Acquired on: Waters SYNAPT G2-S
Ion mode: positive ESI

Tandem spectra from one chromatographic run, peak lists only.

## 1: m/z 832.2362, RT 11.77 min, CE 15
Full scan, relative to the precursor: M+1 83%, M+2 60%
Mass:
355.0684; 281.0504; 221.0840; 267.0001; 341.0177; 356.0667; 357.0663; 429.0897; 207.0328; 326.9654
Int.:
1000; 758; 482; 318; 252; 230; 212; 170; 140; 132

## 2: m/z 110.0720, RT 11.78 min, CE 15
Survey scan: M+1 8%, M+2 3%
Mass:
110.0747
Int.:
1000

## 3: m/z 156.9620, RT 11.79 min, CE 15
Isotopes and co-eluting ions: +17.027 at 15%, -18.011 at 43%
Mass:
110.0717; 142.0637; 114.0586; 105.0723; 139.0300; 143.0603
Int.:
1000; 275; 217; 152; 123; 109

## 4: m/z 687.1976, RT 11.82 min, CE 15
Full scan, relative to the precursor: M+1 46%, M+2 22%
Mass:
431.0857; 343.0167; 342.0180; 341.0170; 432.0881; 147.0652; 344.0138; 355.0696; 266.9964; 282.0542
Int.:
1000; 979; 905; 729; 542; 494; 465; 441; 372; 329

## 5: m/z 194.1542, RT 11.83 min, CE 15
Mass:
138.9512; 156.9612; 138.0901; 135.0431; 165.1147; 107.0510; 177.1029; 163.0980; 118.0666; 134.0948
Int.:
1000; 861; 319; 316; 157; 149; 139; 130; 128; 128

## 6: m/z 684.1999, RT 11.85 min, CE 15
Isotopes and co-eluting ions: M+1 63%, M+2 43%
Mass:
341.0161; 355.0706; 429.0872; 221.0838; 207.0324; 266.9986; 342.0161; 281.0515; 147.0663; 343.0179
Int.:
1000; 393; 347; 340; 333; 317; 288; 287; 242; 185

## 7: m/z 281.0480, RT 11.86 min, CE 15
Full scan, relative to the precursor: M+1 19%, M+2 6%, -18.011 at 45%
Mass:
198.9185; 250.9677; 103.9894; 248.9879; 180.9057; 200.9155; 222.9350; 265.0171; 211.7564; 216.9286
Int.:
1000; 305; 291; 287; 286; 283; 264; 247; 242; 174

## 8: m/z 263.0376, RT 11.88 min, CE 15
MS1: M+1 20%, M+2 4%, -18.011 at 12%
Mass:
129.0537; 147.0962; 249.1743; 177.1064; 160.0852; 163.9692; 205.1378; 122.0698; 136.0415; 184.0506
Int.:
1000; 833; 697; 621; 561; 561; 530; 515; 500; 500

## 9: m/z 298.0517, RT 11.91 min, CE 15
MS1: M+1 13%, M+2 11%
Mass:
198.9217; 130.0562; 273.1068; 216.8454; 222.1002; 170.0686; 265.0206; 248.9904; 251.9727; 205.0176
Int.:
1000; 910; 736; 644; 634; 583; 552; 542; 511; 501

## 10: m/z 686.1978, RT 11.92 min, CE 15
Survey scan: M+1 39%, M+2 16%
Mass:
341.0168; 343.0139; 281.0504; 207.0337; 342.0185; 431.0883; 429.0858; 356.0696; 221.0826; 344.0146
Int.:
1000; 620; 465; 415; 413; 410; 329; 289; 285; 283

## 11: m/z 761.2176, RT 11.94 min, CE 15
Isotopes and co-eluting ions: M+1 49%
Mass:
281.0510; 283.0485; 207.0318; 341.0204; 221.0871; 282.0472; 284.0461; 343.0133; 282.0537; 147.0645
Int.:
1000; 480; 405; 379; 367; 300; 258; 256; 234; 232

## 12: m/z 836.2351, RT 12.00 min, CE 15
Mass:
221.0848; 356.0705; 355.0703; 283.0493; 357.0643; 282.0504; 281.0486; 222.0886; 836.2312; 267.9987
Int.:
1000; 894; 885; 880; 789; 670; 656; 550; 528; 433

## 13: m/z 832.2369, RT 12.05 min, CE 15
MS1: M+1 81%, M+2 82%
Mass:
355.0696; 281.0508; 221.0845; 266.9997; 282.0517; 356.0703; 341.0164; 147.0667; 415.0356; 222.0839
Int.:
1000; 791; 677; 467; 373; 343; 309; 240; 200; 177

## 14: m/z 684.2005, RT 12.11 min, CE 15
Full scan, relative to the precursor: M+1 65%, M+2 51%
Mass:
341.0182; 429.0869; 355.0711; 221.0841; 266.9996; 207.0325; 342.0170; 147.0656; 343.0150; 430.0873
Int.:
1000; 463; 421; 380; 348; 317; 281; 262; 253; 203

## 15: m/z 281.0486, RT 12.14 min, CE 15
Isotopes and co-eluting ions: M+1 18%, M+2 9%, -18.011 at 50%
Mass:
198.9196; 248.9863; 250.9673; 216.9315; 205.0187; 182.9241; 134.1202; 267.0017; 198.9138; 208.1304
Int.:
1000; 925; 433; 413; 352; 292; 251; 241; 228; 174

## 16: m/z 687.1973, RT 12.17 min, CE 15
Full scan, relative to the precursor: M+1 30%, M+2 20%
Mass:
431.0848; 343.0135; 342.0160; 341.0168; 207.0336; 432.0827; 358.0646; 356.0699; 222.0882; 147.0659
Int.:
1000; 965; 646; 523; 430; 411; 370; 361; 348; 300

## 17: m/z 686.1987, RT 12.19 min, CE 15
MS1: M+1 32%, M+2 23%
Mass:
341.0202; 431.0840; 429.0821; 343.0176; 147.0667; 342.0173; 222.0864; 355.0705; 221.0827; 357.0683
Int.:
1000; 510; 460; 410; 394; 364; 344; 338; 333; 284

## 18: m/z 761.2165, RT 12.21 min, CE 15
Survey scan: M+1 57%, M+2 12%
Mass:
281.0508; 283.0489; 343.0179; 282.0518; 342.0193; 221.0845; 149.0457; 223.0826; 207.0346; 341.0182
Int.:
1000; 928; 678; 600; 563; 450; 424; 387; 374; 316

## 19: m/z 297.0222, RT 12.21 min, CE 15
Mass:
281.0504; 199.9621; 132.0805; 282.0530; 163.0907; 252.1959; 210.8084; 172.0875; 160.9048; 222.9549
Int.:
1000; 813; 760; 720; 707; 707; 626; 586; 547; 547

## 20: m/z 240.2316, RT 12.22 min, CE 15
Mass:
158.0717; 138.9515; 134.0952; 164.9490; 207.9968; 156.9627; 167.1180; 182.0930; 240.2337; 166.9288
Int.:
1000; 834; 650; 617; 617; 567; 567; 567; 567; 550

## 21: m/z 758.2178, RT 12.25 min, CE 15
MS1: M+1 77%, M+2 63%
Mass:
281.0497; 341.0163; 147.0662; 221.0849; 282.0510; 207.0323; 355.0689; 415.0358; 342.0174; 429.0923
Int.:
1000; 456; 271; 270; 255; 239; 211; 171; 169; 155

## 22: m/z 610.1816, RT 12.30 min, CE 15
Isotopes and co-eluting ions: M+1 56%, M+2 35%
Mass:
355.0692; 281.0522; 357.0666; 266.9996; 221.0880; 221.0790; 356.0696; 326.9596; 249.1553; 283.0446
Int.:
1000; 958; 654; 572; 360; 286; 245; 196; 192; 184

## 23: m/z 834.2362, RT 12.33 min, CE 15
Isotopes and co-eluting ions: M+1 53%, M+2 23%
Mass:
355.0697; 356.0707; 281.0499; 282.0512; 221.0854; 357.0680; 342.0176; 266.9991; 295.0584; 283.0514
Int.:
1000; 930; 876; 514; 472; 467; 443; 394; 306; 296

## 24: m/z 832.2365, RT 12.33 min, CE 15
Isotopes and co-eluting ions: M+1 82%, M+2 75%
Mass:
355.0698; 281.0509; 356.0699; 221.0851; 341.0172; 357.0687; 266.9993; 207.0336; 147.0671; 282.0509
Int.:
1000; 598; 488; 478; 371; 348; 286; 228; 224; 204

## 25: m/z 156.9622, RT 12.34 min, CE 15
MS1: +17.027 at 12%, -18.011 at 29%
Mass:
117.8447; 110.0714; 106.8894; 126.0474; 139.9505
Int.:
1000; 467; 161; 139; 122

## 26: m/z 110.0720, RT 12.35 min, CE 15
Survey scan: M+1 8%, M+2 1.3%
Mass:
110.0690; 108.3580
Int.:
1000; 625

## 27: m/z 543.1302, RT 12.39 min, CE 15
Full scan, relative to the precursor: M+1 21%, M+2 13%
Mass:
543.1288; 207.7952; 245.1133; 452.1650; 361.1588; 430.8131; 317.9240; 167.0736; 371.2909; 323.1454
Int.:
1000; 87; 62; 54; 51; 48; 47; 46; 45; 43

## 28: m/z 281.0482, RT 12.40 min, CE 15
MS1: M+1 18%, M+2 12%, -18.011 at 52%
Mass:
198.9182; 202.0469; 146.0989; 250.9696; 263.0386; 246.1398; 154.0036; 124.1097; 136.0390; 191.0053
Int.:
1000; 110; 97; 97; 93; 90; 83; 80; 78; 75

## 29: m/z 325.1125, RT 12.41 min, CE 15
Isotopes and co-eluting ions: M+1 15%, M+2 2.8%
Mass:
222.9522; 198.9137; 110.0978; 124.0619; 308.9560; 204.1515; 226.0742; 198.9186; 164.1102; 182.9220
Int.:
1000; 469; 408; 396; 396; 354; 323; 270; 268; 262

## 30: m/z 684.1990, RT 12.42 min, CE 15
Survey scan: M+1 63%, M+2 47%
Mass:
341.0174; 342.0173; 266.9985; 355.0701; 207.0311; 429.0878; 221.0850; 430.0892; 281.0504; 343.0190
Int.:
1000; 346; 339; 332; 304; 303; 296; 267; 237; 212
